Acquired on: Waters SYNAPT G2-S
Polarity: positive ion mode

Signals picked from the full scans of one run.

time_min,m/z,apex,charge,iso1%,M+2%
12.06,270.100,5.7e2,-,-,-
12.06,353.231,4.0e2,-,-,-
12.06,165.085,3.2e2,-,-,-
12.06,356.283,2.6e2,-,-,-
12.07,384.282,4.8e2,-,-,-
12.07,215.885,3.9e2,-,-,-
12.07,281.098,3.3e2,-,-,-
12.07,356.297,2.6e2,-,-,-
12.07,441.307,2.6e2,-,-,-
12.08,291.229,3.5e2,-,-,-
12.08,251.196,2.8e2,-,-,-
12.08,1123.480,6.0e2,1,51,-
12.08,507.194,5.8e2,-,-,-
12.08,279.232,4.4e2,-,-,-
12.08,402.361,2.9e2,-,-,-
12.08,89.052,2.6e2,-,-,-
12.09,122.065,4.6e2,-,-,-
12.09,369.356,2.8e2,-,-,-
12.09,457.305,2.4e2,-,-,-
12.09,140.076,2.4e2,-,-,-
12.09,229.137,3.9e2,-,-,-
12.09,312.325,3.2e2,-,-,-
12.09,354.287,2.7e2,-,-,-
12.09,1107.508,2.7e2,-,-,-
12.09,253.214,2.5e2,-,-,-
12.09,371.187,2.4e2,-,-,-
12.09,293.208,2.4e2,-,-,-
12.09,284.236,5.2e2,-,-,-
12.09,200.140,3.7e2,-,-,-
12.09,350.256,3.1e2,-,-,-
12.09,507.203,2.9e2,-,-,-
12.09,263.197,2.8e2,-,-,-
12.09,149.126,2.6e2,-,-,-
12.09,273.219,2.5e2,-,-,-
12.09,595.304,2.4e2,-,-,-
12.12,579.332,3.3e2,-,-,-
12.12,137.957,2.4e2,-,-,-
12.12,177.157,2.4e2,-,-,-
12.14,195.169,2.4e2,-,-,-
12.14,332.333,2.4e2,-,-,-
12.15,109.094,3.0e2,-,-,-
12.16,125.075,2.8e2,-,-,-
12.17,590.287,3.9e2,-,-,-
12.17,645.484,3.6e2,-,-,-
12.17,192.152,3.6e2,-,-,-
12.17,165.106,3.2e2,-,-,-
12.17,235.202,3.0e2,-,-,-
12.18,137.035,3.0e2,-,-,-
12.18,377.207,2.5e2,-,-,-
12.19,199.176,3.6e2,-,-,-
12.19,389.403,3.3e2,-,-,-
12.19,223.202,2.5e2,-,-,-
12.19,381.088,5.0e2,-,-,-
12.19,303.143,3.5e2,-,-,-
12.19,313.215,3.2e2,-,-,-
12.19,357.173,2.7e2,-,-,-
12.19,413.271,2.6e2,-,-,-
12.19,329.211,2.5e2,-,-,-
12.20,228.264,4.1e2,-,-,-
12.20,285.165,2.5e2,-,-,-
12.20,839.309,3.2e2,-,-,-
12.20,441.305,3.0e2,-,-,-
12.20,219.986,3.2e2,-,-,-
12.21,584.501,3.8e2,-,-,-
12.21,229.138,3.6e2,-,-,-
12.21,152.112,3.2e2,-,-,-
12.21,121.094,2.3e2,-,-,-
12.22,379.088,3.2e2,-,-,-
12.22,337.106,2.7e2,-,-,-
12.22,180.118,2.6e2,-,-,-
12.22,507.193,3.2e2,-,-,-
12.22,235.200,2.8e2,-,-,-
12.22,191.174,3.1e2,-,-,-
12.22,117.063,2.8e2,-,-,-
12.22,658.490,2.7e2,-,-,-
12.22,356.298,2.6e2,-,-,-
12.22,393.303,2.5e2,-,-,-
12.23,255.229,5.8e2,-,-,-
12.23,892.580,3.1e2,-,-,-
12.23,373.188,2.9e2,-,-,-
12.23,105.026,2.7e2,-,-,-
12.23,841.323,2.4e2,-,-,-
12.23,99.962,2.4e2,-,-,-
12.23,295.165,2.9e2,-,-,-
12.23,170.090,2.5e2,-,-,-
12.23,140.112,2.5e2,-,-,-
12.23,237.218,3.8e2,-,-,-
12.23,173.074,3.6e2,-,-,-
12.24,978.428,4.1e2,-,-,-
12.24,135.110,3.6e2,-,-,-
12.24,623.472,3.5e2,-,-,-
12.24,283.223,3.1e2,-,-,-
12.24,190.103,2.9e2,-,-,-
12.24,435.203,2.9e2,-,-,-
12.25,355.226,3.0e2,-,-,-
12.25,236.168,2.9e2,-,-,-
12.25,134.064,2.5e2,-,-,-
12.25,336.133,6.2e2,-,-,-
12.25,823.348,4.2e2,-,-,-
12.25,239.087,3.7e2,-,-,-
12.25,199.175,3.0e2,-,-,-
12.25,215.885,2.8e2,-,-,-
12.25,804.520,2.5e2,-,-,-
12.26,554.491,6.1e2,-,-,-
12.26,218.150,3.6e2,-,-,-
12.26,233.073,3.0e2,-,-,-
12.26,245.877,2.8e2,-,-,-
12.26,893.577,2.5e2,-,-,-
12.26,311.294,3.5e2,-,-,-
12.26,834.611,3.0e2,-,-,-
12.26,289.215,2.9e2,-,-,-
12.26,326.215,2.8e2,-,-,-
12.26,719.544,2.7e2,-,-,-
12.28,181.116,6.0e2,-,-,-
12.28,247.239,2.9e2,-,-,-
12.28,840.334,2.9e2,1,83,-
12.28,183.106,2.7e2,-,-,-
12.28,179.123,2.7e2,-,-,-
12.28,150.021,2.6e2,-,-,-
12.28,790.571,5.3e2,-,-,-
12.28,962.453,2.5e2,-,-,-
12.29,192.154,3.4e2,-,-,-
12.30,228.227,4.3e2,-,-,-
12.30,593.456,3.9e2,-,-,-
12.30,136.081,3.8e2,-,-,-
12.30,405.265,3.8e2,-,-,-
12.30,707.477,3.3e2,-,-,-
12.30,451.180,3.2e2,-,-,-
12.30,901.727,3.0e2,-,-,-
12.30,109.068,2.6e2,-,-,-
12.31,840.321,3.8e2,-,-,-
12.31,357.171,2.8e2,-,-,-
12.31,370.357,2.8e2,-,-,-
12.31,601.956,2.7e2,-,-,-
12.32,378.265,6.4e2,-,-,-
12.32,152.111,4.7e2,-,-,-
12.32,341.196,4.1e2,-,-,-
12.32,177.157,2.8e2,-,-,-
12.32,322.180,2.6e2,-,-,-
12.32,183.110,2.6e2,-,-,-
12.32,214.212,6.1e2,-,-,-
12.32,373.188,2.9e2,-,-,-
12.36,685.492,3.5e2,-,-,-
12.36,338.340,3.2e2,-,-,-
12.36,295.186,3.1e2,-,-,-
12.38,659.192,5.9e2,-,-,-
12.38,265.250,3.7e2,-,-,-
12.38,641.463,3.5e2,-,-,-
12.38,618.162,3.3e2,-,-,-
12.38,648.207,2.6e2,-,-,-
12.38,663.449,2.5e2,-,-,-
12.38,158.090,2.4e2,-,-,-
12.39,609.320,5.8e2,-,-,-
12.39,619.419,5.2e2,-,-,-
12.39,620.177,4.9e2,-,-,-
12.39,633.173,4.7e2,-,-,-
12.39,705.198,3.1e2,-,-,-
12.39,162.096,3.0e2,-,-,-
12.39,166.091,2.4e2,-,-,-
12.40,597.436,4.1e2,-,-,-
12.40,479.285,3.3e2,-,-,-
12.40,831.519,2.8e2,-,-,-
12.40,551.515,2.7e2,-,-,-
12.41,766.568,5.5e2,-,-,-
12.41,593.347,3.3e2,-,-,-
12.41,239.087,3.3e2,-,-,-
12.41,430.395,2.9e2,-,-,-
12.41,677.201,2.8e2,-,-,-
12.41,355.226,2.5e2,-,-,-
12.41,661.205,2.4e2,-,-,-
12.41,270.098,2.9e2,-,-,-
12.41,337.106,2.8e2,-,-,-
12.41,298.130,2.8e2,-,-,-
12.41,326.215,2.6e2,-,-,-
12.42,215.196,4.3e2,-,-,-
12.42,214.248,3.6e2,-,-,-
12.42,135.060,2.8e2,-,-,-
12.42,296.129,2.5e2,-,-,-
12.43,237.181,4.3e2,-,-,-
12.43,592.371,3.3e2,-,-,-
12.43,353.267,2.7e2,-,-,-
12.43,746.556,4.6e2,-,-,-
12.43,659.502,4.1e2,-,-,-
12.43,365.208,3.8e2,-,-,-
12.43,593.367,3.6e2,-,-,-
12.43,378.260,3.3e2,-,-,-
12.43,111.072,2.9e2,-,-,-
12.43,245.224,2.7e2,-,-,-
12.43,892.576,2.4e2,-,-,-
12.45,752.611,2.6e2,-,-,-
12.45,693.550,2.4e2,-,-,-
12.46,217.099,2.7e2,-,-,-
12.46,598.106,5.1e2,-,-,-
12.46,396.216,4.7e2,-,-,-
12.46,229.139,4.5e2,-,-,-
12.46,551.645,4.0e2,-,-,-
12.46,557.426,3.4e2,-,-,-
12.46,561.244,3.0e2,-,-,-
12.46,495.254,3.0e2,-,-,-
12.46,488.337,2.6e2,-,-,-
